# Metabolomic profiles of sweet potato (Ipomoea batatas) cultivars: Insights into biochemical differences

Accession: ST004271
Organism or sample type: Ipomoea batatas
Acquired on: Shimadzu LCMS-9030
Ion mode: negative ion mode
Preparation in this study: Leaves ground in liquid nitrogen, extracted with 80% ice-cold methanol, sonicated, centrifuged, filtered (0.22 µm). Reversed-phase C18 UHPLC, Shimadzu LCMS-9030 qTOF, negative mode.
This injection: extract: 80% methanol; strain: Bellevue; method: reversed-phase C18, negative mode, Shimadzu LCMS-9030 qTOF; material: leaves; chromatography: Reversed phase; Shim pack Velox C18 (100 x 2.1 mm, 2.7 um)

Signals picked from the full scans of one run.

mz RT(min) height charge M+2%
869.650 8.11 1.1e3 - -
421.456 8.11 9.7e2 - -
421.169 8.11 9.7e2 - -
448.442 8.12 2.1e3 - -
480.227 8.12 1.2e3 - -
448.014 8.12 3.1e3 - -
449.595 8.12 1.6e3 - -
422.823 8.12 9.8e2 - -
504.160 8.12 1.7e3 - -
959.468 8.12 9.6e2 - -
421.699 8.13 1.9e3 - -
519.168 8.13 1.4e3 - -
540.137 8.13 2.9e3 1 49
447.993 8.13 1.9e3 - -
449.396 8.13 1.3e3 - -
422.179 8.13 1.2e3 3 -
421.927 8.13 9.4e2 - -
421.736 8.13 1.6e3 - -
422.460 8.13 1.5e3 - -
422.705 8.13 1.3e3 - -
447.497 8.14 2.3e3 - -
422.090 8.14 1.7e3 2 -
421.774 8.14 1.3e3 - -
421.915 8.14 1.1e3 - -
422.761 8.14 1.0e3 - -
422.535 8.14 1.1e3 - -
567.212 8.14 1.1e3 - -
562.164 8.14 9.4e2 - -
422.387 8.15 1.8e3 - -
421.836 8.15 1.7e3 - -
613.245 8.15 1.3e3 - -
421.879 8.15 1.7e3 - -
422.563 8.15 1.5e3 - -
421.618 8.15 1.3e3 - -
447.652 8.15 1.2e3 - -
866.468 8.16 1.5e3 - -
422.113 8.16 1.1e3 - -
447.621 8.16 1.9e3 - -
422.151 8.16 1.4e3 - -
423.048 8.16 1.2e3 - -
449.600 8.16 1.1e3 - -
421.668 8.16 1.6e3 - -
515.121 8.16 1.5e3 - -
691.188 8.16 1.1e3 1 -
421.610 8.16 9.1e2 - -
421.566 8.17 1.8e3 - -
421.805 8.17 1.5e3 - -
422.733 8.17 1.5e3 1 -
422.954 8.17 9.0e2 - -
448.018 8.17 2.1e3 - -
447.901 8.17 1.5e3 - -
422.078 8.17 1.3e3 - -
447.136 8.17 1.1e3 - -
421.538 8.17 1.1e3 - -
421.589 8.18 1.6e3 - -
448.380 8.18 1.5e3 - -
422.335 8.18 1.5e3 - -
421.851 8.18 1.6e3 - -
422.659 8.18 1.3e3 - -
865.464 8.19 3.2e3 - -
519.214 8.19 1.8e3 - -
447.607 8.19 1.2e3 - -
421.756 8.20 1.9e3 - -
421.663 8.20 1.4e3 - -
421.714 8.20 1.4e3 - -
422.633 8.20 1.3e3 - -
447.854 8.20 1.3e3 - -
421.357 8.20 1.3e3 - -
447.886 8.21 1.7e3 - -
421.639 8.21 9.2e2 - -
422.487 8.21 1.3e3 - -
422.609 8.21 1.1e3 - -
653.303 8.21 2.3e3 1 -
421.897 8.21 1.2e3 - -
447.870 8.21 1.1e3 - -
447.435 8.21 9.9e2 - -
447.957 8.22 1.6e3 - -
541.318 8.22 1.0e3 - -
448.378 8.22 3.6e3 - -
421.445 8.22 9.5e2 - -
421.835 8.22 9.1e2 - -
423.571 8.22 1.2e3 - -
422.681 8.23 1.5e3 - -
421.940 8.23 1.4e3 - -
422.147 8.23 9.6e2 - -
421.729 8.23 1.5e3 - -
479.196 8.23 1.3e3 - -
448.148 8.23 1.2e3 - -
490.228 8.23 2.7e3 - -
447.699 8.23 1.4e3 - -
421.436 8.23 1.1e3 - -
447.761 8.24 1.6e3 3 -
447.934 8.24 1.6e3 - -
557.213 8.24 1.5e3 - -
447.744 8.24 1.5e3 - -
422.332 8.24 1.4e3 - -
421.599 8.24 1.3e3 - -
421.764 8.24 1.1e3 - -
665.263 8.24 9.1e2 - -
448.086 8.25 1.8e3 - -
447.727 8.25 1.8e3 - -
421.666 8.25 1.4e3 - -
421.477 8.25 1.2e3 - -
739.514 8.25 1.2e3 - -
421.849 8.25 2.0e3 3 -
422.385 8.26 1.7e3 - -
659.260 8.26 2.4e3 - -
421.783 8.26 1.1e3 - -
575.172 8.26 9.6e2 - -
447.606 8.26 1.9e3 - -
621.274 8.26 1.6e3 - -
421.462 8.27 2.1e3 - -
447.738 8.27 1.5e3 - -
448.161 8.28 1.1e3 - -
423.349 8.28 1.0e3 - -
447.713 8.28 1.5e3 - -
421.571 8.28 1.3e3 - -
447.670 8.29 1.4e3 - -
423.739 8.29 1.3e3 - -
447.582 8.29 1.2e3 - -
447.844 8.29 1.2e3 - -
421.333 8.29 1.0e3 - -
448.398 8.29 1.9e3 - -
423.911 8.29 1.4e3 - -
447.502 8.29 1.4e3 - -
447.351 8.29 1.0e3 3 -
637.268 8.30 3.2e3 - -
447.787 8.30 1.3e3 - -
424.398 8.30 1.2e3 - -
423.518 8.30 1.1e3 - -
504.311 8.30 1.3e3 - -
423.842 8.30 1.2e3 - -
421.439 8.30 1.2e3 - -
422.398 8.30 1.1e3 - -
578.256 8.30 1.5e3 1 -
423.797 8.30 1.5e3 - -
279.168 8.31 2.4e3 - -
422.358 8.31 2.3e3 - -
448.406 8.31 1.5e3 - -
421.734 8.31 1.4e3 - -
423.598 8.31 1.3e3 - -
893.495 8.31 3.2e3 1 -
422.349 8.31 1.7e3 - -
423.868 8.31 1.3e3 - -
423.746 8.31 1.1e3 - -
638.272 8.32 1.5e3 - -
423.149 8.32 1.2e3 3 -
447.641 8.32 9.3e2 - -
424.159 8.32 9.1e2 - -
421.521 8.32 1.6e3 - -
421.501 8.32 1.6e3 - -
421.452 8.32 1.6e3 - -
424.840 8.32 1.1e3 - -
447.814 8.32 9.4e2 - -
867.479 8.33 3.5e3 1 -
845.498 8.33 3.9e3 1 -
421.782 8.33 1.3e3 - -
549.186 8.33 1.1e3 - -
421.382 8.34 2.3e3 - -
738.510 8.34 2.0e3 - -
424.582 8.34 1.9e3 3 -
423.182 8.34 1.3e3 - -
423.883 8.34 1.3e3 - -
424.813 8.34 1.7e3 - -
423.123 8.34 9.4e2 - -
421.367 8.34 3.6e3 - -
424.505 8.34 1.6e3 - -
425.069 8.34 1.5e3 - -
256.184 8.34 1.5e3 - -
423.899 8.35 2.1e3 - -
542.151 8.35 1.5e3 - -
424.973 8.35 1.1e3 - -
424.944 8.35 9.2e2 - -
423.095 8.35 9.2e2 - -
423.551 8.35 2.7e3 - -
423.490 8.35 1.9e3 - -
423.460 8.35 1.3e3 2 -
424.431 8.35 9.4e2 - -
421.852 8.36 1.0e3 - -
425.091 8.36 9.5e2 - -
424.359 8.36 2.3e3 - -
423.762 8.36 2.3e3 - -
424.215 8.36 1.8e3 - -
429.302 8.36 1.6e3 - -
424.139 8.36 1.6e3 - -
424.064 8.36 1.3e3 - -
425.566 8.36 9.4e2 - -
425.650 8.36 1.5e3 - -
424.843 8.36 1.2e3 - -
521.230 8.37 3.3e3 - -
423.541 8.37 2.1e3 3 -
423.790 8.37 1.7e3 - -
424.780 8.37 1.6e3 - -
425.039 8.37 1.3e3 - -
425.519 8.37 1.1e3 - -
423.632 8.37 2.5e3 - -
423.993 8.37 2.3e3 - -
424.046 8.37 1.8e3 - -
256.236 8.37 1.4e3 - -
564.179 8.37 1.2e3 - -
